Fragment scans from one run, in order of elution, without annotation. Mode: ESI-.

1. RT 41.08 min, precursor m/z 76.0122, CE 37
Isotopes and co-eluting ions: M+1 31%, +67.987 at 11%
76.0122 100
55.0130 29
66.4561 24
56.0897 22
59.3753 21

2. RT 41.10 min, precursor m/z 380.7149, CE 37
126.9051 100
191.5980 7
54.5403 6
170.4240 6
56.6097 6
52.9983 6
60.1306 6
58.1156 6

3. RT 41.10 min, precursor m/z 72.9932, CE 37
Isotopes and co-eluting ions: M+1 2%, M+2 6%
67.4130 100
51.9419 88

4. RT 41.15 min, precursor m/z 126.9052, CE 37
126.9054 100

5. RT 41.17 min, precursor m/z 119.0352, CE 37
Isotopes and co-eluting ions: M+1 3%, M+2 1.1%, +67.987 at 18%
72.5425 100
102.3533 56
86.1359 52
60.2643 51

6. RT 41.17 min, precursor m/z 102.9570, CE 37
50.2354 100

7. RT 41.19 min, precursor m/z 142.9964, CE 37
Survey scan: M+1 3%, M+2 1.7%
75.0089 100
116.9235 8
54.0740 7
51.0492 7
78.0311 7
93.9786 6

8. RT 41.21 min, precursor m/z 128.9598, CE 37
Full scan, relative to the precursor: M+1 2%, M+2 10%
50.5410 100
97.5291 95
50.5516 94
113.1284 93
50.5435 93
75.1759 92

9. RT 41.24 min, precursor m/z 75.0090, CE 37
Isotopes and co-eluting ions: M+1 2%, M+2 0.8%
75.0089 100
72.9933 6
65.0583 1

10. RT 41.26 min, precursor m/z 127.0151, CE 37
126.9053 100

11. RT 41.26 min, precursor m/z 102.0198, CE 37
96.5671 100
56.6178 98
55.3531 97
95.2486 95
59.5112 94
60.1024 91
83.8172 89

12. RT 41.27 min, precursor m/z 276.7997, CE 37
276.7999 100
126.9051 91
202.0284 2
73.1034 2

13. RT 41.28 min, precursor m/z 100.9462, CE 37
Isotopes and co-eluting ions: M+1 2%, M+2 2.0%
100.9464 100
84.4852 10
50.2658 8
50.9534 7
53.9542 7

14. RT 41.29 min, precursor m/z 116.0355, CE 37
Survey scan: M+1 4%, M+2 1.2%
72.6084 100
59.9026 54
76.3347 52

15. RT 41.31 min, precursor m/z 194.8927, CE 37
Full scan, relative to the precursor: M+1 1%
126.9053 100
194.8929 3

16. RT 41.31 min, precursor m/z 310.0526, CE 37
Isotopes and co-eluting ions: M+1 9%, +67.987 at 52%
102.0564 100
69.0730 90
190.9296 80
167.0148 79

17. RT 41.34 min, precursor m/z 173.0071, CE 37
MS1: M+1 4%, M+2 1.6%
75.0090 100
154.9477 44
169.1906 2

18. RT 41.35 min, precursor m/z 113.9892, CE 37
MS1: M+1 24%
72.0579 100
72.0613 66
87.5338 60
75.7712 58
58.1967 55
70.2366 53
76.5923 53
84.6601 52
111.3886 49

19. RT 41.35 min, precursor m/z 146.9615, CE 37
115.2144 100
73.7373 99
69.6590 92
72.8701 91
109.5237 88
83.8578 87
62.3110 77
64.7957 75

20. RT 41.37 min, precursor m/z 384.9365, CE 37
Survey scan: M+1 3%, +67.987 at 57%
112.9859 100
156.6935 18
99.3599 18
65.4892 17
53.7791 17
143.6484 16
290.0250 16
145.4218 15

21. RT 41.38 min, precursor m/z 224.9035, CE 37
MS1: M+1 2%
126.9052 100
224.9041 1

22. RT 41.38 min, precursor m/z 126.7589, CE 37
126.9054 100

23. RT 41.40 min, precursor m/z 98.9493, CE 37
98.9493 100
72.5895 6
60.5280 3
64.0367 3

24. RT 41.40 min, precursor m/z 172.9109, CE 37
75.0090 100
154.9478 47
65.0400 3

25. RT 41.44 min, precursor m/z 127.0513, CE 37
126.9053 100

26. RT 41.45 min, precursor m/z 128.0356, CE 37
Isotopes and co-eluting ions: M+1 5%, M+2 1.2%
128.0360 100
58.3641 12
78.2302 12
53.1102 11

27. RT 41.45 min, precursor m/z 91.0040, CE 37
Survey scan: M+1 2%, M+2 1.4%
71.6585 100
71.6626 97
59.2764 53
87.9811 50
62.1576 49
54.9325 47
67.4663 47
50.8484 44
58.8713 43

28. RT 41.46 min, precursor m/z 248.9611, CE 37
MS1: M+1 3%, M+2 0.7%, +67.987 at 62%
112.9860 100
71.9889 8
145.1879 8
152.6134 8
93.6064 8
86.5634 7

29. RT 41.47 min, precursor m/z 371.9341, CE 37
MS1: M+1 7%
126.9053 100
72.5856 30
77.7135 21
230.3035 18
64.5982 18
203.3850 17
165.8970 17
52.0090 16
50.1867 14

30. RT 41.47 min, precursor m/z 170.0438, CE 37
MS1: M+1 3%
102.0563 100
150.1075 10
70.2424 10
95.6125 10
95.7174 9
64.0828 9
73.5389 9
66.7153 9

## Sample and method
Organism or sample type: Mus musculus
Mass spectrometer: Thermo Q Exactive Plus Orbitrap
This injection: time: 60 min after glutamine; treatment: 5 mM glutamine resupply after glutamine-free medium; genotype: GLS2 knockout; material: primary hepatocytes; chromatography: Other; HILICpak VT50 2D column (150 mm x 2.0 mm, 5 µm particle size, Shodex, Japan)
Data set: GLS2KO vs WT mouse hepatocytes
Accession: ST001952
